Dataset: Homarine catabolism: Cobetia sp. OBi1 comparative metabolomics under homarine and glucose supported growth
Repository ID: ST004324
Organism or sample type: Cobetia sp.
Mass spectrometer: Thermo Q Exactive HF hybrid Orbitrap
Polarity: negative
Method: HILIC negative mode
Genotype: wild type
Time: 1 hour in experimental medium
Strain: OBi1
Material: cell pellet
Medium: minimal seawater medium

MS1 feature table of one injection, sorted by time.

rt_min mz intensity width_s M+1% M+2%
4.30 209.949 6.4e4 13 - -
4.30 281.249 5.2e4 30 - -
4.31 273.077 7.0e4 27 - -
4.31 202.073 4.2e4 9 - -
4.35 120.056 2.9e5 6 - -
4.35 163.062 2.1e5 5 - -
4.35 130.040 2.1e5 7 - -
4.35 105.045 2.0e5 5 - -
4.35 134.035 1.9e5 5 - -
4.35 121.051 1.8e5 6 - -
4.35 171.067 1.7e5 6 - -
4.35 118.040 1.7e5 5 - -
4.35 148.051 1.7e5 6 - -
4.35 150.066 1.7e5 5 - -
4.35 157.051 1.7e5 4 - -
4.35 186.078 1.5e5 5 - -
4.35 122.035 1.3e5 3 - -
4.35 159.067 1.2e5 7 - -
4.35 131.035 1.2e5 5 - -
4.35 96.056 1.2e5 7 - -
4.35 138.066 9.5e4 11 - -
4.35 144.056 8.4e4 7 - -
4.35 146.071 8.1e4 8 - -
4.35 89.013 7.7e4 3 - -
4.35 172.062 7.1e4 5 - -
4.35 162.078 7.0e4 6 - -
4.35 134.071 6.8e4 6 - -
4.35 135.067 6.4e4 8 - -
4.35 116.024 6.2e4 10 - -
4.35 119.060 5.7e4 5 - -
4.35 190.073 5.2e4 9 - -
4.35 173.046 4.7e4 7 - -
4.35 187.062 4.4e4 6 - -
4.35 164.035 3.7e4 46 - -
4.35 136.103 3.1e4 16 - -
4.36 93.008 7.1e4 8 - -
4.36 61.027 4.6e4 12 - -
4.36 69.008 4.4e4 6 - -
4.36 227.078 3.9e4 13 - -
4.36 63.961 3.0e4 7 - -
